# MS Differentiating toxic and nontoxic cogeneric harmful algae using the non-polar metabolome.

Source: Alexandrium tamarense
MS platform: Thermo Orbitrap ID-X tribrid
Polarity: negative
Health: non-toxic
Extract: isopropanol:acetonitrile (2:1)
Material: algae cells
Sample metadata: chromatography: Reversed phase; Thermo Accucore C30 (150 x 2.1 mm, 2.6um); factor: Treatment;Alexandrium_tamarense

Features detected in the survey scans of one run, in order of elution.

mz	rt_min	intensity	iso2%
959.447	2.29	1.4e5	-
819.444	2.29	1.3e5	-
227.129	2.29	1.0e5	-
727.440	2.29	9.7e4	-
941.436	2.30	2.8e5	-
913.457	2.30	1.3e5	-
583.038	2.30	1.0e5	-
729.491	2.31	4.1e5	-
817.430	2.31	3.8e5	-
667.409	2.31	1.6e5	-
1026.492	2.31	1.6e5	-
834.538	2.31	1.3e5	-
449.331	2.31	1.3e5	-
1067.123	2.31	1.2e5	-
824.499	2.31	1.2e5	-
984.561	2.31	1.1e5	-
864.548	2.31	9.8e4	-
741.354	2.32	6.5e5	-
437.268	2.32	5.3e5	-
835.488	2.32	5.0e5	-
379.234	2.32	4.7e5	-
271.228	2.32	4.3e5	-
409.263	2.32	4.2e5	-
897.445	2.32	3.5e5	36
231.932	2.32	3.4e5	-
761.461	2.32	2.7e5	-
471.333	2.32	2.3e5	-
835.441	2.32	2.2e5	40
885.501	2.32	2.1e5	-
953.146	2.32	2.1e5	-
637.306	2.32	2.0e5	-
524.360	2.32	2.0e5	-
781.453	2.32	1.9e5	-
751.443	2.32	1.7e5	-
326.270	2.32	1.6e5	-
333.229	2.32	1.5e5	-
905.494	2.32	1.5e5	-
502.376	2.32	1.5e5	-
799.464	2.32	1.4e5	-
716.423	2.32	1.4e5	-
377.282	2.32	1.4e5	-
989.548	2.32	1.3e5	-
738.396	2.32	1.3e5	-
343.249	2.32	1.2e5	-
343.285	2.32	1.1e5	-
305.023	2.32	1.0e5	-
944.455	2.32	1.0e5	-
218.989	2.32	1.0e5	-
519.027	2.32	9.7e4	-
449.312	2.32	5.7e5	-
875.520	2.32	5.4e5	-
439.284	2.32	4.3e5	-
437.258	2.32	4.3e5	-
363.209	2.32	3.6e5	-
453.290	2.32	3.4e5	-
819.446	2.32	3.1e5	-
708.423	2.32	2.9e5	-
561.273	2.32	2.5e5	-
1088.957	2.32	2.4e5	-
718.475	2.32	2.1e5	-
425.164	2.32	2.1e5	-
643.421	2.32	1.9e5	-
698.404	2.32	1.9e5	-
900.464	2.32	1.7e5	57
901.478	2.32	1.7e5	-
630.383	2.32	1.7e5	-
411.210	2.32	1.6e5	-
1094.932	2.32	1.6e5	-
717.425	2.32	1.5e5	-
409.278	2.32	1.4e5	-
441.281	2.32	1.4e5	-
908.514	2.32	1.3e5	-
481.333	2.32	1.3e5	-
469.030	2.32	1.2e5	-
446.132	2.32	1.2e5	-
423.007	2.32	1.2e5	-
405.017	2.32	1.1e5	-
481.391	2.32	1.1e5	-
923.539	2.32	1.0e5	-
571.348	2.32	1.0e5	-
192.989	2.32	9.8e4	-
383.014	2.32	9.7e4	-
591.357	2.33	6.6e5	-
787.477	2.33	2.7e5	-
512.360	2.33	2.5e5	-
428.159	2.33	2.4e5	-
882.538	2.33	2.1e5	-
421.309	2.33	2.0e5	-
381.337	2.33	1.7e5	-
497.316	2.33	1.7e5	-
655.338	2.33	1.7e5	-
419.302	2.33	1.5e5	-
814.391	2.33	1.5e5	-
514.167	2.33	1.4e5	-
328.127	2.33	1.4e5	-
626.336	2.33	1.2e5	-
986.621	2.33	1.1e5	-
753.458	2.33	1.1e5	-
953.619	2.33	1.0e5	-
531.011	2.33	9.5e4	-
1020.562	2.34	6.8e5	-
757.435	2.34	2.4e5	-
411.359	2.34	2.1e5	-
657.404	2.34	1.9e5	-
567.088	2.34	1.9e5	-
747.289	2.34	1.5e5	-
276.992	2.34	1.2e5	-
685.215	2.34	1.1e5	-
502.331	2.34	1.1e5	-
483.316	2.34	1.1e5	-
692.414	2.34	1.1e5	-
931.471	2.34	1.0e5	-
890.564	2.35	3.4e5	-
861.420	2.35	3.0e5	-
1025.489	2.35	2.9e5	-
715.404	2.35	1.6e5	-
895.510	2.35	1.6e5	-
355.019	2.35	1.4e5	-
439.265	2.35	1.2e5	-
897.463	2.35	1.1e5	-
954.632	2.36	5.6e5	21
935.543	2.36	1.0e5	-
871.485	2.37	6.1e5	-
1002.616	2.37	4.6e5	-
915.558	2.37	3.8e5	-
967.161	2.37	2.3e5	-
797.353	2.37	2.0e5	-
854.564	2.37	1.6e5	-
712.464	2.37	1.2e5	-
857.497	2.37	1.1e5	-
844.507	2.38	4.4e5	-
899.460	2.38	3.7e5	-
979.567	2.38	3.3e5	-
968.611	2.38	3.1e5	-
700.446	2.38	2.5e5	-
926.598	2.38	2.2e5	-
894.595	2.38	2.1e5	-
438.267	2.38	1.8e5	-
411.348	2.38	1.5e5	-
889.499	2.39	6.4e5	-
905.531	2.39	5.8e5	-
733.358	2.39	5.7e5	-
429.286	2.39	4.1e5	-
325.184	2.39	2.3e5	-
453.395	2.39	2.3e5	-
777.447	2.39	2.2e5	-
743.404	2.39	2.1e5	-
391.252	2.39	1.9e5	-
625.362	2.39	1.9e5	-
405.301	2.39	1.6e5	-
869.538	2.39	1.5e5	-
910.534	2.39	1.1e5	-
481.390	2.39	1.1e5	-
861.572	2.39	1.1e5	-
669.377	2.39	1.0e5	-
297.244	2.40	6.8e5	-
969.504	2.40	5.5e5	17
451.380	2.40	4.9e5	-
808.455	2.40	4.9e5	-
509.362	2.40	4.4e5	-
783.457	2.40	3.3e5	-
380.280	2.40	3.2e5	-
421.275	2.40	3.0e5	-
475.344	2.40	2.9e5	-
553.389	2.40	2.4e5	-
875.483	2.40	2.4e5	-
255.233	2.40	2.3e5	-
783.490	2.40	2.3e5	-
571.348	2.40	2.2e5	-
657.510	2.40	2.0e5	-
851.462	2.40	1.9e5	-
395.353	2.40	1.8e5	-
465.336	2.40	1.7e5	-
775.477	2.40	1.6e5	-
419.317	2.40	1.5e5	-
714.443	2.40	1.3e5	-
463.343	2.40	1.1e5	-
440.383	2.40	1.0e5	-
852.567	2.40	1.0e5	-
585.364	2.41	6.1e5	-
787.427	2.41	5.8e5	37
847.488	2.41	5.3e5	28
831.457	2.41	5.2e5	-
997.810	2.41	4.7e5	-
431.331	2.41	4.4e5	-
299.259	2.41	4.3e5	-
951.494	2.41	4.2e5	-
597.413	2.41	3.6e5	-
641.440	2.41	3.5e5	-
842.527	2.41	3.1e5	-
173.435	2.41	2.9e5	-
413.247	2.41	2.8e5	-
427.201	2.41	2.6e5	-
856.579	2.41	2.3e5	-
781.478	2.41	2.3e5	-
862.500	2.41	2.3e5	-
1010.582	2.41	2.3e5	-
779.462	2.41	2.3e5	-
598.328	2.41	2.2e5	-
813.491	2.41	2.0e5	-
